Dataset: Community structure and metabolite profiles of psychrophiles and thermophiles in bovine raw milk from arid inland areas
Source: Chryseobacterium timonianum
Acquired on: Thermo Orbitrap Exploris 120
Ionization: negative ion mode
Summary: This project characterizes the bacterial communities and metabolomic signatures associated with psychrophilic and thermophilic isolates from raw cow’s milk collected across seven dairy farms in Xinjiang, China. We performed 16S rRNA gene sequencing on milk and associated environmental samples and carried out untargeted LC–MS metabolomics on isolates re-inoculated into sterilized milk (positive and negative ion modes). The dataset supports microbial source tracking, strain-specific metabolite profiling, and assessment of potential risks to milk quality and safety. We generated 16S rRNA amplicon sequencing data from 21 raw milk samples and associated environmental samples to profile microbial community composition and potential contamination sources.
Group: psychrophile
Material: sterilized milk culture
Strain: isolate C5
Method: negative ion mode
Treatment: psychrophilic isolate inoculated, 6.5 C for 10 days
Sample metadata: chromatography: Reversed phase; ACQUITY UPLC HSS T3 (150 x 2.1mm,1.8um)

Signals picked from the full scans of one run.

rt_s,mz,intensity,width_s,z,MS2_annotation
366,332.2816,2.5e5,6,1,
366,437.1085,3.2e6,38,-,
366,464.1275,2.1e6,38,-,
366,421.2030,6.4e5,4,1,
366,499.3302,4.1e5,3,1,
366,116.9289,2.4e6,10,-,
367,321.2113,1.4e6,2,1,
368,767.1495,2.7e5,4,1,
368,581.1396,4.2e6,5,1,
368,497.0755,1.2e6,45,-,
368,465.1285,6.3e5,38,-,
368,524.0946,4.6e5,43,-,
368,681.1698,4.4e5,3,1,
369,423.2186,2.4e6,4,1,C26H31O5-
369,425.2586,4.2e6,2,1,
369,269.2128,4.7e5,9,1,
370,533.1216,1.6e6,3,1,
370,313.0793,9.3e6,2,1,
370,134.8950,3.0e6,8,-,
370,116.9289,2.5e6,3,-,
370,297.0479,1.2e6,2,-,
370,831.1607,3.3e5,4,1,
371,160.9359,3.4e5,47,-,
371,745.1828,4.7e5,3,1,
372,645.1521,6.6e6,5,1,
372,116.9289,2.4e6,1,-,
372,717.0828,4.2e5,4,1,
372,469.2849,2.3e6,2,1,
372,635.1237,2.6e5,4,1,
372,726.1061,2.5e5,2,1,
372,134.8950,3.1e6,3,-,
373,295.1409,3.0e6,2,1,
373,249.1353,1.3e6,3,1,
373,895.1725,3.6e5,3,1,
374,597.1343,4.0e6,3,1,
374,614.1218,2.6e5,2,-,
374,513.3112,1.2e6,2,1,
374,809.1945,5.0e5,3,1,
375,709.1646,6.5e6,4,1,
375,781.0950,4.9e5,4,1,
375,809.0905,4.5e5,4,1,
375,699.1357,2.8e5,4,1,
375,483.2066,2.5e5,2,1,
376,959.1847,3.1e5,3,1,
376,116.9288,2.5e6,3,-,
376,557.3378,6.6e5,2,1,
376,297.2442,8.9e5,3,1,
376,293.2128,3.9e5,3,1,C18H29O3-
376,873.2071,3.8e5,3,1,
376,678.1371,3.7e5,3,1,
376,489.2783,2.8e5,2,1,
377,661.1471,4.5e6,3,1,
377,100.9339,1.8e6,19,-,
377,144.9238,7.3e5,59,-,
377,666.0618,5.1e5,2,1,
377,551.3094,4.0e5,35,-,
377,601.3644,3.7e5,2,1,
377,271.2285,2.9e5,4,1,
377,423.2185,5.7e5,3,1,
378,773.1771,6.1e6,4,1,
378,873.1026,7.8e5,3,1,
378,763.1483,2.7e5,4,1,
378,845.1076,4.5e5,4,1,
378,447.1373,2.8e6,30,1,
379,455.2086,1.7e6,3,1,
379,519.0673,3.9e5,59,-,
379,401.1316,8.8e5,29,1,
379,457.2244,3.7e5,14,-,
379,725.1599,3.2e6,2,1,
379,742.1501,3.1e5,2,1,
380,365.2374,1.0e6,2,1,
380,660.3790,6.4e5,2,1,
380,937.1157,7.4e5,4,1,
380,439.2137,3.3e5,3,-,
380,827.1609,2.7e5,4,1,
380,909.1204,4.5e5,4,1,
381,507.1042,6.3e5,35,-,
382,116.9289,2.6e6,2,-,
382,789.1723,2.2e6,3,1,
382,535.1339,4.5e5,2,1,
382,973.1325,3.7e5,3,-,
383,297.2442,1.0e6,3,1,C18H33O3-
384,853.1845,1.8e6,3,1,
384,483.3125,1.2e6,2,1,
384,581.0146,3.9e5,2,-,
384,583.0122,2.7e5,2,1,
385,599.1469,5.2e5,3,1,
385,223.0288,4.1e5,5,-,
385,529.6439,4.7e5,2,-,
386,917.1974,1.5e6,2,-,
386,409.2635,8.2e5,2,1,
386,937.2184,3.6e5,5,1,
386,626.3938,3.5e5,3,1,
386,221.1552,6.3e5,3,1,
387,663.1597,5.1e5,3,1,
387,327.1129,5.7e5,27,-,
387,437.1981,3.3e5,3,1,
387,660.3791,3.2e5,3,1,
387,837.1895,5.2e6,8,1,
387,981.2096,8.4e5,2,-,
387,645.0283,7.4e5,3,1,
387,373.0461,3.6e5,3,1,
387,419.0517,3.3e5,2,1,
389,727.1713,4.2e5,3,1,
389,100.1350,2.6e5,3,-,
389,116.9289,2.6e6,8,-,
389,453.2901,5.7e5,2,1,
389,517.3549,4.6e5,4,1,C31H49O6-
389,901.2021,6.7e6,6,1,
389,134.8950,4.0e6,17,-,
389,471.3489,2.9e6,4,1,
389,789.1723,1.4e6,4,-,
389,709.0408,4.4e5,3,1,
389,564.3459,3.4e5,23,-,
389,438.2295,2.7e5,3,1,
390,233.1552,4.0e6,2,1,
391,965.2145,5.9e6,6,1,
391,853.1845,1.5e6,4,-,
391,791.1828,3.2e5,4,1,
391,955.1843,2.7e5,4,1,
391,107.2477,2.7e5,5,-,
391,269.2128,4.5e5,4,1,C16H29O3-
391,497.3162,2.7e5,2,1,
391,247.1709,1.3e6,2,1,
391,441.2300,3.0e5,2,1,
392,295.2285,8.4e5,8,1,
392,471.2033,7.7e5,3,1,
392,543.1364,6.5e5,2,1,
392,855.1945,3.2e5,3,1,
392,917.1970,1.7e6,4,1,
392,223.0288,4.5e5,3,-,
393,271.2285,2.9e5,5,-,
393,373.0459,5.2e5,2,1,
393,233.9887,4.0e5,2,-,
393,596.3357,3.0e5,2,1,
393,456.2121,2.8e5,3,-,
393,919.2009,2.5e5,8,1,
393,981.2093,1.5e6,3,1,
393,441.2047,6.1e5,2,1,
394,360.2762,6.1e5,3,1,
394,663.1594,2.7e5,6,1,
394,235.9858,2.6e5,2,-,
394,457.2106,5.6e6,2,1,
394,393.1959,5.4e6,2,1,
394,474.2025,3.4e6,3,1,
394,471.1736,1.4e6,2,1,
394,629.2858,1.1e6,1,1,
394,199.1708,9.2e5,3,1,
394,529.1432,5.4e5,3,1,
394,419.0515,4.1e5,3,1,
394,525.2002,2.5e5,3,1,
394,587.1269,2.5e5,31,-,
394,447.1835,4.9e6,2,1,
394,353.2128,3.4e6,2,1,C23H29O3-
394,411.2066,1.9e6,3,1,
394,453.0397,4.3e5,2,-,
395,727.1714,3.5e5,5,-,
395,437.1979,3.2e5,5,1,
396,371.0667,1.1e6,2,1,
396,297.0478,2.7e5,3,-,
396,597.3153,3.6e5,30,-,
397,471.3489,1.9e6,4,1,
397,440.2170,6.1e5,10,1,
397,517.3548,4.6e5,3,1,
397,791.1840,3.0e5,6,-,
397,407.1872,1.4e6,4,1,C25H27O5-
398,439.2135,2.2e6,10,-,C26H31O6-
398,855.1962,3.2e5,5,1,
399,508.9723,5.8e5,2,1,
399,919.2085,3.9e5,5,-,
399,415.2320,3.7e5,2,1,
399,269.2492,3.2e5,6,-,
399,423.1823,5.4e5,8,1,
399,443.2476,4.7e5,8,1,
400,134.8950,4.6e6,15,-,
400,136.8920,1.6e6,42,-,
400,469.3333,1.1e6,3,1,
401,411.2201,3.3e5,3,1,
401,983.2204,2.6e5,5,1,
401,299.2598,7.8e6,3,1,
401,116.9289,4.7e6,10,-,
401,423.2184,5.9e6,3,1,C26H31O5-
401,455.2089,8.8e5,14,-,
402,117.9290,5.9e5,5,-,
402,165.0412,1.4e7,3,1,
402,477.3628,2.9e6,2,1,
402,149.0099,1.3e6,2,-,
402,433.1036,9.7e5,2,1,
402,387.0979,8.7e5,3,1,
402,269.2129,5.7e5,3,1,C16H29O3-
403,166.0407,1.3e6,3,1,
403,521.3860,9.0e5,3,1,
403,135.8951,5.3e5,42,-,
403,513.3233,4.4e5,2,1,
403,465.3053,1.8e6,2,1,
403,371.1557,3.7e5,45,-,
403,475.3473,3.4e5,2,1,
403,647.4328,2.8e5,2,-,
403,772.5592,2.6e5,10,-,
403,619.4231,2.6e5,9,-,
403,394.2637,2.7e5,21,-,
404,501.3596,3.2e5,3,-,
404,425.1979,1.6e6,11,1,C25H29O6-
404,368.2478,5.3e5,35,-,
404,443.3500,5.1e5,11,1,
405,370.1612,9.0e5,46,-,
405,201.0409,4.2e5,23,-,
405,205.1602,3.1e5,2,-,
405,116.9289,1.2e7,4,-,
405,453.3021,8.0e5,2,1,
405,403.3072,7.3e5,5,1,
405,859.6860,4.7e5,16,-,
405,283.1710,4.2e5,2,-,
405,565.3223,3.6e5,3,-,
405,680.4432,3.2e5,2,-,
405,479.3211,3.5e6,2,1,
405,469.3333,1.6e6,3,-,
405,801.6100,3.0e5,3,1,
406,606.4429,4.6e5,3,1,
406,859.6279,2.7e5,16,-,
406,447.2190,2.5e5,13,-,
406,593.3367,6.0e5,2,1,
406,371.2237,6.0e5,2,1,C23H31O4-
406,295.2286,3.7e5,3,-,
406,511.3474,3.6e5,2,1,
406,325.2180,2.9e5,2,-,
406,250.1454,3.3e6,3,1,
406,858.6805,9.4e5,19,-,
406,547.3303,5.4e5,2,1,
406,832.6638,3.4e5,13,-,
406,707.3819,3.2e5,2,-,
406,588.4322,2.5e5,2,-,
407,834.6171,5.8e5,18,-,
407,576.4319,1.9e6,2,1,
407,804.5782,1.6e6,23,-,
407,311.2025,1.2e6,2,1,
407,830.5939,9.7e5,19,-,C44H84NO8P [M+HCOO]-
407,551.3426,7.7e5,2,1,
407,592.3697,6.5e5,2,-,
407,471.2033,5.8e5,3,1,
407,593.3726,4.2e5,3,-,
407,437.1981,3.4e5,3,1,
407,715.5133,3.4e5,18,-,
407,802.5628,2.8e5,14,-,
407,619.3658,2.6e5,2,-,
408,469.1880,2.8e5,3,-,
408,457.2239,3.1e5,3,-,
408,832.6099,3.3e6,24,-,C45H87NO10P-
408,857.6773,1.7e6,22,-,SM 42:2;O2; C47H93N2O6P [M+HCOO]-
408,822.5797,2.6e5,16,-,
408,116.9289,1.6e7,4,-,
408,455.2511,3.2e6,37,-,
408,695.4676,5.5e5,25,-,PA 36:4; C39H69O8P [M-H]-
408,831.5980,5.0e5,18,-,
409,297.2442,2.0e6,3,1,
409,694.4579,2.9e5,2,-,
409,546.4213,8.5e5,2,1,
409,716.5256,4.4e5,27,-,
409,806.5869,3.8e5,16,-,
409,696.4711,2.6e5,22,-,
410,347.1721,3.5e6,2,1,
410,469.3333,3.3e6,2,1,
410,714.5103,7.5e5,25,-,PE 34:2; C39H74NO8P [M-H]-
410,831.6615,6.9e5,19,-,
410,349.2241,4.3e5,2,-,
410,323.1722,3.5e5,3,-,
410,730.5412,3.2e5,22,-,
410,515.3391,2.9e5,2,-,
410,456.2535,9.4e5,33,-,
410,801.6096,7.3e5,3,1,
410,565.3221,6.7e5,3,1,
410,418.2031,6.5e5,4,1,
410,575.4732,4.6e5,19,-,
410,301.1667,4.4e5,2,-,
410,735.5222,3.8e5,15,-,
410,652.4121,3.8e5,2,1,
410,701.5126,3.5e5,23,-,
410,519.1771,3.0e5,51,-,
410,898.7012,5.4e6,36,1,C51H96NO11-
410,888.6725,1.1e6,30,1,
410,805.5810,7.8e5,22,-,
410,674.4851,6.4e5,27,-,
410,742.5471,6.3e5,30,-,
410,491.3221,5.4e5,2,-,
410,858.6246,5.1e5,21,-,
410,409.2455,4.0e5,23,-,
410,730.9726,3.9e5,16,-,
410,648.4709,3.4e5,21,-,
410,826.5620,3.3e5,20,-,
410,915.6902,3.3e5,11,-,
410,377.2418,3.1e5,45,-,
410,457.2505,3.0e5,29,-,
410,549.3579,2.7e5,15,-,
410,713.4223,2.7e5,6,1,
410,423.2185,7.2e6,2,1,C26H31O5-
410,833.6131,1.8e6,22,-,
410,615.3261,1.0e6,5,-,
410,114.9344,1.0e6,7,-,
410,590.4481,9.3e5,6,1,
410,605.2969,5.6e5,6,-,
410,445.2225,5.6e5,26,-,
410,747.5229,3.7e5,24,-,
410,800.5466,2.7e5,15,-,
410,698.5959,2.6e5,23,1,
410,486.2150,2.5e5,2,-,
411,552.3111,9.9e5,5,1,
411,337.2182,9.5e5,2,1,C23H29O2-
411,593.3133,2.6e5,8,-,
411,548.4005,8.5e5,2,1,
412,551.3095,2.3e6,4,-,
412,727.5306,4.1e5,25,1,
412,572.4370,3.3e5,2,-,
412,377.2484,2.5e5,19,-,
412,117.9290,2.6e6,9,-,
412,647.4677,8.0e5,29,-,
412,616.3277,4.4e5,5,1,
412,632.3164,2.9e5,4,1,
412,602.4479,1.1e6,2,1,
412,411.2189,3.6e5,3,-,
412,607.2954,3.5e5,6,-,
412,861.5517,2.9e5,23,1,
412,700.5322,2.8e5,16,-,
412,606.2988,2.5e5,6,-,
413,900.7062,9.7e5,34,-,
413,890.6714,4.4e5,29,-,
413,369.3381,3.8e5,10,1,
413,766.5410,2.9e5,20,1,
413,931.7076,2.9e5,12,1,
413,299.2023,1.8e6,3,1,
413,631.4781,1.1e6,2,1,
413,395.1902,4.9e5,3,1,
413,453.1926,3.5e5,5,1,
413,731.4757,2.5e5,12,-,
414,493.3371,2.0e6,3,1,
414,397.1665,1.1e6,4,1,C23H25O6-
414,829.4150,5.3e5,2,1,
414,662.3735,4.5e5,3,-,
414,827.3997,4.3e5,3,1,
414,620.4583,5.1e5,3,1,
414,591.4698,4.7e5,3,1,
414,835.6206,2.5e5,27,-,
415,435.1821,6.1e5,2,1,
415,405.3048,5.1e5,42,1,
415,722.9750,4.4e5,19,-,
415,632.4571,2.9e5,4,-,
415,457.2244,2.1e6,3,1,
415,621.3811,3.6e5,3,-,
415,439.2135,1.4e7,3,1,C26H31O6-
415,588.4321,5.0e6,2,1,
415,114.9344,1.5e6,5,-,
415,730.4716,4.5e5,17,-,
416,505.3944,4.0e7,2,1,
416,723.9816,5.3e5,2,-,
416,503.3786,2.5e6,2,1,
416,419.1874,1.0e6,2,1,
416,628.4636,5.2e5,2,1,
416,508.3941,5.2e5,2,-,
416,605.3223,3.7e5,2,1,
416,681.4536,3.0e5,2,-,
416,384.3571,2.5e5,28,-,
416,116.9289,2.9e7,8,-,
416,117.9290,3.5e6,4,-,
416,469.3334,1.2e6,2,1,
416,565.3221,3.9e5,2,-,
416,729.4178,2.7e5,6,-,
417,722.4730,5.4e5,14,-,
417,801.6096,2.9e5,2,-,
417,459.1954,6.3e5,2,1,
417,486.2147,6.7e5,2,1,
417,423.2185,1.8e7,2,1,C26H31O5-
417,495.3520,9.0e5,2,1,
417,541.1551,7.6e5,3,1,
418,600.4322,6.1e5,2,1,
418,475.3442,2.8e5,3,-,
418,519.3735,6.1e5,2,-,
419,337.1882,1.0e6,3,1,
419,708.4745,9.7e5,2,1,
419,503.3973,8.2e5,5,1,
419,665.4692,4.6e5,2,-,
419,675.4958,4.6e5,30,-,
419,291.1824,4.1e5,2,-,
419,380.2739,3.5e5,13,-,
419,587.5096,2.6e5,35,1,
419,369.1598,3.8e6,48,-,
419,723.4784,5.0e5,16,-,
419,699.5013,4.8e5,28,-,
419,572.4372,4.0e5,3,1,
419,629.3863,3.8e5,5,-,
419,293.1593,2.9e5,2,-,
419,297.0479,2.8e5,3,-,
419,437.1980,6.3e5,3,1,
419,625.4158,1.2e6,2,1,
419,672.4712,7.8e5,31,-,
419,634.4745,6.8e5,6,1,
419,499.3439,6.1e5,2,1,
420,116.9237,2.9e5,9,-,
420,397.2029,7.8e5,6,1,
420,397.1670,3.9e5,3,-,
420,299.2600,3.8e5,3,-,
420,590.4479,1.3e7,2,1,C32H64NO6S-
